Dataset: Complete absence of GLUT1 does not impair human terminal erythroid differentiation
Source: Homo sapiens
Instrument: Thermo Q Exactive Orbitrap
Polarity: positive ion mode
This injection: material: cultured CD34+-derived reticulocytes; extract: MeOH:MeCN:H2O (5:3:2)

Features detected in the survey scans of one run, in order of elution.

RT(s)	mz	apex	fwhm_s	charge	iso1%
134	150.0444	8.0e4	1	-	-
134	282.0497	6.8e4	1	-	-
134	163.0752	6.7e4	2	-	-
134	299.0614	6.5e4	2	-	-
134	281.2471	5.7e4	2	-	-
134	191.0707	5.5e4	2	-	-
134	151.0416	5.1e4	1	-	-
134	174.0400	4.5e4	1	-	-
134	283.0474	4.3e4	1	-	-
134	469.0518	4.2e4	1	-	-
134	192.0680	4.0e4	2	-	-
134	469.2921	3.6e4	2	-	-
134	317.2083	3.4e4	3	-	-
134	168.0549	3.3e4	1	-	-
134	264.0898	3.0e4	2	-	-
134	388.2111	2.2e4	2	-	-
134	277.2159	2.0e4	4	-	-
134	296.2580	1.6e4	3	-	-
134	537.3914	1.4e4	7	-	-
134	381.3509	1.3e4	2	-	-
134	850.5527	1.1e4	23	-	-
134	812.5180	1.0e4	6	-	-
135	530.2872	7.4e4	2	1	28
135	216.1956	5.0e4	2	-	-
135	335.1248	4.1e4	2	-	-
135	193.1586	2.6e4	5	-	-
135	552.2690	1.7e4	2	-	-
135	181.1585	1.3e4	7	-	-
135	263.1978	1.1e4	2	-	-
135	241.2159	1.1e4	2	-	-
135	274.2738	1.0e4	15	-	-
135	383.2034	6.6e4	2	-	-
135	116.1437	2.1e4	14	-	-
135	369.3512	2.0e4	8	-	-
135	561.3601	1.4e4	2	-	-
135	797.5243	1.2e4	14	-	-
135	517.3339	1.2e4	3	-	-
136	399.2502	1.2e5	2	-	-
136	388.3932	7.0e4	5	1	26
136	367.3356	2.2e4	9	-	-
136	532.3840	1.5e4	2	-	-
136	800.5495	9.0e3	12	-	-
136	616.4621	4.8e4	2	-	-
136	650.4383	3.9e4	7	1	29
136	508.3759	1.9e4	11	-	-
136	672.4203	1.9e4	8	-	-
136	449.2869	1.8e4	3	-	-
136	405.2608	1.8e4	4	-	-
136	493.3129	1.3e4	3	-	-
136	135.0029	1.3e4	24	-	-
136	743.5396	1.0e4	21	-	-
136	818.5610	8.9e3	6	-	-
137	281.1720	1.2e5	2	-	-
137	232.1905	1.0e5	2	-	-
137	443.2095	9.6e4	2	-	-
137	429.3723	9.5e4	5	1	35
137	572.4361	6.2e4	2	-	-
137	184.1695	4.0e4	2	-	-
137	556.1543	2.9e4	2	-	-
137	530.3431	2.8e4	4	-	-
137	469.3645	1.7e4	4	-	-
137	282.2787	1.1e4	5	-	-
137	417.3721	9.4e3	4	-	-
137	276.1188	8.8e3	10	-	-
137	279.1588	2.4e5	2	1	17
137	324.2166	8.4e4	2	-	-
137	317.1146	7.9e4	2	-	-
137	528.4101	7.7e4	2	-	-
137	205.0858	7.1e4	2	-	-
137	561.1100	4.7e4	3	1	45
137	584.1857	3.3e4	3	1	49
137	711.4078	3.1e4	2	-	-
137	533.3656	2.9e4	2	-	-
137	341.1957	1.1e4	3	-	-
137	772.5230	8.5e3	5	-	-
137	748.5244	7.4e3	7	-	-
138	484.3839	9.7e4	2	1	30
138	440.3577	8.4e4	3	-	-
138	445.3131	7.7e4	3	-	-
138	489.3393	4.9e4	2	-	-
138	521.1176	3.3e4	3	1	38
138	526.8382	3.2e4	2	-	-
138	548.8513	2.7e4	2	-	-
138	468.3891	2.4e4	3	-	-
138	685.2029	9.9e3	8	-	-
138	142.1106	7.3e3	5	-	-
139	401.2869	1.1e5	3	-	-
139	399.3577	9.0e4	3	1	22
139	396.3316	6.8e4	3	-	-
139	504.8250	2.8e4	3	-	-
139	421.3396	2.6e4	3	-	-
139	424.3628	2.6e4	2	-	-
139	502.3474	2.4e4	2	-	-
139	357.2607	1.3e5	2	1	19
139	313.2345	1.3e5	3	-	-
139	352.3054	5.6e4	2	-	-
139	335.2787	4.9e4	2	-	-
139	291.2526	4.9e4	3	-	-
139	336.3103	3.4e4	2	-	-
139	380.3367	3.4e4	2	-	-
139	482.8121	3.2e4	3	-	-
139	695.4120	2.7e4	3	-	-
139	321.3147	1.3e4	3	-	-
139	259.1691	1.2e4	3	-	-
140	269.2083	1.2e5	2	-	-
140	350.3026	4.5e4	3	-	-
140	226.9513	4.1e4	16	-	-
140	460.7989	3.7e4	2	-	-
140	216.9226	1.9e4	31	-	-
140	477.2817	1.9e4	3	-	-
140	424.2194	1.0e4	13	-	-
140	393.2975	9.8e3	9	-	-
140	385.3462	9.5e3	3	-	-
140	686.2002	8.4e3	5	-	-
140	625.1780	8.4e3	3	-	-
140	367.2631	8.0e3	5	-	-
140	206.0668	7.8e3	5	-	-
140	271.1690	1.7e4	2	-	-
141	425.3386	3.6e4	3	1	33
141	403.3569	3.0e4	4	-	-
141	283.2630	2.8e4	4	-	-
141	75.0561	1.3e4	8	-	-
141	265.2525	9.1e3	2	-	-
141	254.1567	8.1e3	16	-	-
141	284.2947	1.1e5	4	1	21
141	722.5051	4.5e4	3	1	41
141	299.2581	2.1e4	3	-	-
141	174.1277	9.2e3	7	-	-
141	144.1020	6.6e3	3	-	-
142	678.4789	6.0e4	2	-	-
142	711.4085	3.6e4	2	-	-
142	683.4340	2.3e4	2	-	-
142	90.0557	9.8e3	5	-	-
142	74.0973	2.8e5	32	-	-
142	659.4760	1.6e5	2	-	-
142	80.9486	1.1e5	52	-	-
142	634.4526	1.1e5	2	1	30
142	90.9773	1.1e5	37	-	-
142	682.5519	1.1e5	2	-	-
142	774.5384	5.6e4	35	-	-
142	639.4081	4.2e4	2	-	-
142	82.9456	4.2e4	54	-	-
142	520.4362	3.7e4	5	1	33
142	158.9640	3.0e4	32	-	-
142	575.5145	2.2e4	5	1	50
142	96.9223	1.3e4	30	-	-
142	342.2779	1.1e4	15	-	-
142	190.9019	1.0e4	6	-	-
142	352.2911	9.0e3	4	-	-
142	214.1129	8.5e3	6	-	-
142	289.1770	7.3e3	7	-	-
142	788.6683	7.2e3	5	-	-
142	142.1107	7.1e3	2	-	-
142	218.9197	6.8e3	5	-	-
142	184.9856	6.6e3	8	-	-
143	546.4000	2.3e5	2	1	31
143	590.4264	1.7e5	3	1	32
143	551.3555	1.2e5	2	1	36
143	401.3415	9.0e4	3	1	34
143	595.3818	6.7e4	3	1	39
143	630.4790	4.7e4	2	-	-
143	574.4314	2.3e4	2	-	-
143	383.3309	1.1e4	2	-	-
143	248.1636	9.7e3	8	-	-
143	200.9723	8.1e3	4	-	-
143	318.1672	7.2e3	7	-	-
143	507.3293	2.0e5	2	1	30
143	502.3737	1.9e5	2	1	31
143	530.4051	3.1e4	2	-	-
143	399.2140	1.4e4	4	-	-
144	458.3473	2.0e5	3	1	29
144	414.3211	1.7e5	2	1	35
144	442.3525	9.1e4	2	1	28
144	542.4259	7.3e4	2	-	-
144	486.3788	6.4e4	2	1	29
144	586.4525	5.3e4	2	-	-
144	397.2948	4.2e4	2	-	-
144	441.3205	1.9e4	2	-	-
144	375.2503	2.5e5	3	1	25
144	370.2950	1.2e5	2	1	25
144	398.3264	9.0e4	3	1	27
144	227.1278	2.2e4	3	-	-
144	272.2582	1.6e4	6	-	-
144	504.3082	1.5e4	3	-	-
144	340.3936	1.3e4	7	-	-
144	694.4655	8.5e3	3	-	-
145	298.0810	2.8e5	2	-	-
145	224.0630	2.1e5	2	-	-
145	299.0786	2.0e5	2	-	-
145	322.0772	1.4e5	2	-	-
145	248.0586	1.1e5	2	-	-
145	355.0695	1.0e5	2	-	-
145	498.3996	8.1e4	2	-	-
145	207.0330	7.5e4	2	-	-
145	454.3732	7.3e4	2	-	-
145	459.3287	7.0e4	2	-	-
145	150.0444	6.6e4	2	-	-
145	429.0881	6.0e4	2	-	-
145	299.0614	5.4e4	2	-	-
145	343.7871	5.3e4	42	-	-
